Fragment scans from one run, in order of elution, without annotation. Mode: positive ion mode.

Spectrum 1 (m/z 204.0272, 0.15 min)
149.0237 ... 100 / 181.0112 ... 49 / 57.0708 ... 14 / 182.9906 ... 8 / 195.0270 ... 5
204.0273 ... 5 / 60.0453 ... 4 / 182.0121 ... 4 / 114.0555 ... 2 / 126.0553 ... 2
181.9515 ... 2 / 146.9616 ... 2

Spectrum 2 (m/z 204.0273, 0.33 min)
149.0237 ... 100 / 181.0112 ... 56 / 57.0708 ... 14 / 182.9906 ... 9 / 195.0269 ... 6
204.0271 ... 5 / 60.0453 ... 4 / 182.0122 ... 4 / 181.9517 ... 3 / 146.9617 ... 2
114.0554 ... 2 / 167.0341 ... 2 / 171.0271 ... 2 / 126.0554 ... 2

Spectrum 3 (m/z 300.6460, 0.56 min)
164.9204 ... 100 / 245.0789 ... 61 / 186.9124 ... 18 / 204.9232 ... 16 / 171.0058 ... 13
263.1470 ... 11 / 246.0821 ... 5 / 165.0139 ... 5 / 232.9079 ... 5 / 176.0923 ... 4
189.0164 ... 4 / 86.0607 ... 4 / 254.8997 ... 4

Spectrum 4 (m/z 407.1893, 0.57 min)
90.9774 ... 100 / 135.0032 ... 48 / 263.1464 ... 23 / 158.9644 ... 22 / 204.9571 ... 22
270.8739 ... 18 / 220.8969 ... 15 / 254.9005 ... 11 / 202.8866 ... 8 / 204.9247 ... 8
186.9126 ... 4 / 272.9460 ... 4 / 246.1202 ... 4 / 133.9829 ... 4

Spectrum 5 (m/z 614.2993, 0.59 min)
216.9232 ... 100 / 226.9520 ... 42 / 158.9645 ... 31 / 80.9486 ... 31 / 90.9773 ... 26
263.1469 ... 16 / 206.8945 ... 10 / 582.2750 ... 9 / 246.1203 ... 3 / 283.0701 ... 3
176.0921 ... 3 / 302.8305 ... 3 / 221.1251 ... 2

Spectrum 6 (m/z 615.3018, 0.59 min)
80.9486 ... 100 / 256.8214 ... 64 / 196.8656 ... 60 / 254.8243 ... 52 / 263.1468 ... 46
216.9232 ... 43 / 198.8626 ... 43 / 302.8296 ... 27 / 582.2737 ... 23 / 82.9456 ... 23
206.8941 ... 22 / 244.8713 ... 22 / 138.9067 ... 21 / 304.8269 ... 20

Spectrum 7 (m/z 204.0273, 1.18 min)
149.0236 ... 100 / 181.0111 ... 38 / 57.0708 ... 15 / 179.9914 ... 8 / 198.0023 ... 6
182.9906 ... 6 / 176.9737 ... 5 / 60.0453 ... 5 / 195.0269 ... 4 / 204.0269 ... 4
126.0553 ... 3 / 114.0554 ... 2 / 181.9514 ... 2 / 174.9859 ... 2

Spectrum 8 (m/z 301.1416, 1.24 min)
276.8998 ... 100 / 301.1415 ... 90 / 278.9030 ... 14 / 245.0789 ... 12 / 219.9490 ... 11
290.9147 ... 11 / 277.9013 ... 5 / 159.9693 ... 4 / 278.8192 ... 4 / 283.0481 ... 4
112.0998 ... 4 / 253.0749 ... 4 / 294.8997 ... 3 / 71.0863 ... 3

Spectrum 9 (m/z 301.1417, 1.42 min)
276.8996 ... 100 / 301.1412 ... 64 / 245.0783 ... 11 / 278.8979 ... 10 / 290.9131 ... 9
278.8209 ... 8 / 149.9399 ... 7 / 219.9486 ... 7 / 196.9330 ... 3 / 253.8800 ... 3
285.0306 ... 3 / 282.0513 ... 3 / 159.9691 ... 3 / 286.0295 ... 3

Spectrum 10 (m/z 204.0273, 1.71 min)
149.0236 ... 100 / 181.0111 ... 39 / 57.0708 ... 15 / 182.9905 ... 6 / 60.0453 ... 4
179.9915 ... 4 / 195.0269 ... 3 / 204.0273 ... 3 / 176.9738 ... 3 / 198.0032 ... 3
181.9511 ... 2 / 182.0120 ... 2 / 114.0553 ... 2

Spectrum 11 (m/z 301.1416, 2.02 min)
276.8991 ... 100 / 301.1409 ... 84 / 219.9485 ... 14 / 278.8213 ... 14 / 290.9137 ... 13
278.8988 ... 13 / 272.9439 ... 12 / 284.0314 ... 12 / 245.0769 ... 11 / 224.8983 ... 7
286.0290 ... 6 / 282.0524 ... 6 / 57.0707 ... 5 / 297.0670 ... 5

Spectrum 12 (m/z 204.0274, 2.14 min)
149.0236 ... 100 / 181.0111 ... 41 / 57.0708 ... 15 / 182.9903 ... 6 / 60.0453 ... 4
195.0273 ... 4 / 204.0274 ... 3 / 179.9917 ... 3 / 181.9512 ... 3 / 176.9735 ... 3
182.0115 ... 2 / 198.0034 ... 2 / 114.0552 ... 2 / 126.0554 ... 2

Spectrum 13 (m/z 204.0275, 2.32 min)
181.0112 ... 100 / 149.0237 ... 67 / 182.9906 ... 16 / 204.0273 ... 12 / 195.0269 ... 11
57.0708 ... 11 / 182.0120 ... 7 / 179.9915 ... 4 / 198.0027 ... 4 / 171.0270 ... 4
72.0817 ... 3 / 143.0707 ... 2 / 60.0453 ... 2

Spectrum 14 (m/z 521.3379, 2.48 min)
485.3596 ... 100 / 102.0919 ... 62 / 486.3628 ... 22 / 302.1968 ... 18 / 184.1700 ... 7
53.9293 ... 5 / 123.1172 ... 3 / 128.1074 ... 3 / 86.0971 ... 2 / 72.0816 ... 2
70.0660 ... 2 / 129.1025 ... 2 / 303.1994 ... 2 / 84.0816 ... 2

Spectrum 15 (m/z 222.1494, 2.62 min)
163.0756 ... 100 / 178.1229 ... 89 / 222.1481 ... 79 / 119.0495 ... 71 / 58.0660 ... 51
163.0392 ... 31 / 149.0236 ... 23 / 179.1263 ... 10 / 164.0793 ... 9 / 145.0648 ... 7
98.9847 ... 7 / 91.0548 ... 7 / 135.0443 ... 6 / 120.0529 ... 6

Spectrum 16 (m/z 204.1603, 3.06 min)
149.0237 ... 100 / 143.1070 ... 52 / 181.0112 ... 23 / 57.0708 ... 16 / 179.9914 ... 6
198.0022 ... 5 / 182.9903 ... 4 / 144.1102 ... 4 / 126.0556 ... 3 / 195.0271 ... 3
71.0613 ... 3 / 159.1170 ... 3 / 145.1013 ... 2 / 146.0602 ... 2

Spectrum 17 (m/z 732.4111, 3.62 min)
184.0737 ... 100 / 732.4120 ... 33 / 86.0972 ... 8 / 98.1052 ... 5 / 185.0774 ... 5
135.0809 ... 4 / 90.0916 ... 3

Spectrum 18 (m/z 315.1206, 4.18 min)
315.1207 ... 100 / 255.2323 ... 87 / 58.0660 ... 6 / 259.0583 ... 5 / 72.0816 ... 4
297.2992 ... 3 / 95.0863 ... 3 / 109.1017 ... 3 / 88.0764 ... 3 / 81.0707 ... 2
149.0598 ... 2 / 123.1168 ... 2 / 121.1016 ... 2 / 296.2954 ... 2

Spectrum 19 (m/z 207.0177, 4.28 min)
133.9750 ... 100 / 115.9645 ... 94 / 156.9910 ... 63 / 184.0020 ... 25 / 129.9801 ... 10
207.0178 ... 10 / 165.9912 ... 6 / 147.9905 ... 6 / 150.0269 ... 5 / 171.0066 ... 5
189.1643 ... 5 / 116.0533 ... 4 / 95.0862 ... 4 / 149.0237 ... 3

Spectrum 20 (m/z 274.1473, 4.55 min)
274.1469 ... 100 / 180.0813 ... 16 / 181.0893 ... 15 / 198.1156 ... 15 / 167.0734 ... 11
184.1000 ... 11 / 106.0657 ... 4 / 169.0891 ... 2 / 182.0938 ... 2 / 197.1077 ... 2
107.0740 ... 2 / 183.0910 ... 2 / 166.0658 ... 2 / 168.0776 ... 1

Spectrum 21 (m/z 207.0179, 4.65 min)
133.9750 ... 100 / 115.9645 ... 96 / 156.9910 ... 59 / 184.0020 ... 24 / 207.0179 ... 10
129.9801 ... 10 / 165.9913 ... 6 / 150.0270 ... 6 / 147.9906 ... 5 / 149.0236 ... 4
171.0067 ... 4 / 138.9803 ... 3 / 134.9729 ... 3 / 95.0862 ... 3

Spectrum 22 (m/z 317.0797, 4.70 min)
219.9907 ... 100 / 238.0013 ... 81 / 276.0536 ... 53 / 214.9853 ... 46 / 271.0481 ... 39
253.0374 ... 28 / 294.0640 ... 27 / 196.9748 ... 27 / 261.0173 ... 21 / 131.0005 ... 12
317.0812 ... 8 / 239.0047 ... 8 / 277.0564 ... 8 / 220.9940 ... 8

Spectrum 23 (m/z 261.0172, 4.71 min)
214.9853 ... 100 / 219.9907 ... 74 / 238.0014 ... 65 / 196.9749 ... 56 / 261.0176 ... 13
129.0186 ... 8 / 239.0045 ... 7 / 215.9882 ... 7 / 220.9937 ... 7 / 130.0220 ... 5
197.9778 ... 4 / 194.0116 ... 4 / 91.0549 ... 3 / 149.0234 ... 2

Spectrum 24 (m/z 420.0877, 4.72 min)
292.0405 ... 100 / 253.9884 ... 61 / 235.9778 ... 45 / 310.0511 ... 40 / 293.0441 ... 22
315.0564 ... 18 / 105.0341 ... 12 / 236.9837 ... 11 / 254.9904 ... 10 / 307.9622 ... 9
311.0533 ... 8 / 277.0043 ... 8 / 281.9828 ... 8 / 258.9934 ... 8

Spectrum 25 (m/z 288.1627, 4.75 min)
288.1628 ... 100 / 198.1157 ... 31 / 181.0890 ... 8 / 180.0812 ... 8 / 235.8961 ... 7
197.1080 ... 5 / 183.1049 ... 4 / 118.9679 ... 4 / 263.8911 ... 3 / 98.9848 ... 2
160.9769 ... 2 / 125.0003 ... 2 / 258.8858 ... 2 / 240.8753 ... 2

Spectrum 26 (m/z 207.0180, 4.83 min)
115.9645 ... 100 / 133.9750 ... 99 / 156.9909 ... 50 / 184.0020 ... 24 / 150.0270 ... 17
149.0236 ... 9 / 129.9801 ... 9 / 207.0179 ... 8 / 165.9912 ... 6 / 147.9905 ... 5
171.0065 ... 3 / 138.9803 ... 3 / 134.9728 ... 3 / 116.0534 ... 2

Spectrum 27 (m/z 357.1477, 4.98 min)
296.2955 ... 100 / 297.2988 ... 14 / 357.1479 ... 10 / 133.9750 ... 5 / 115.9646 ... 5
156.9912 ... 3

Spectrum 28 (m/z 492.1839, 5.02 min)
446.1520 ... 100 / 428.1411 ... 88 / 451.1570 ... 75 / 334.8080 ... 46 / 423.1357 ... 44
247.0995 ... 37 / 246.0917 ... 35 / 357.8235 ... 30 / 424.8031 ... 27 / 422.8045 ... 27
232.0755 ... 27 / 233.0833 ... 24 / 348.1840 ... 22 / 288.1392 ... 21

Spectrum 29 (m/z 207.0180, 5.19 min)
115.9646 ... 100 / 133.9751 ... 92 / 156.9911 ... 46 / 184.0021 ... 24 / 207.0181 ... 8
129.9802 ... 8 / 165.9914 ... 7 / 150.0271 ... 6 / 147.9906 ... 4 / 149.0238 ... 3
134.9712 ... 3 / 138.9805 ... 3 / 171.0066 ... 2

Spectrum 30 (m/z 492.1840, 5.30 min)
446.1521 ... 100 / 428.1416 ... 81 / 334.8075 ... 81 / 451.1566 ... 70 / 423.1363 ... 64
357.8235 ... 37 / 246.0926 ... 36 / 424.8034 ... 36 / 247.0995 ... 34 / 379.8058 ... 32
316.7967 ... 30 / 348.1848 ... 29 / 422.8070 ... 26 / 218.0609 ... 21

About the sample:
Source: Mus musculus
Acquired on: Q Exactive Plus
Study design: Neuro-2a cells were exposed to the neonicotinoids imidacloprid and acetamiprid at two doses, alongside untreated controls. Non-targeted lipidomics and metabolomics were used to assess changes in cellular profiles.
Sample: material: cells; treatment: imidacloprid; strain: Neuro-2a
Dataset: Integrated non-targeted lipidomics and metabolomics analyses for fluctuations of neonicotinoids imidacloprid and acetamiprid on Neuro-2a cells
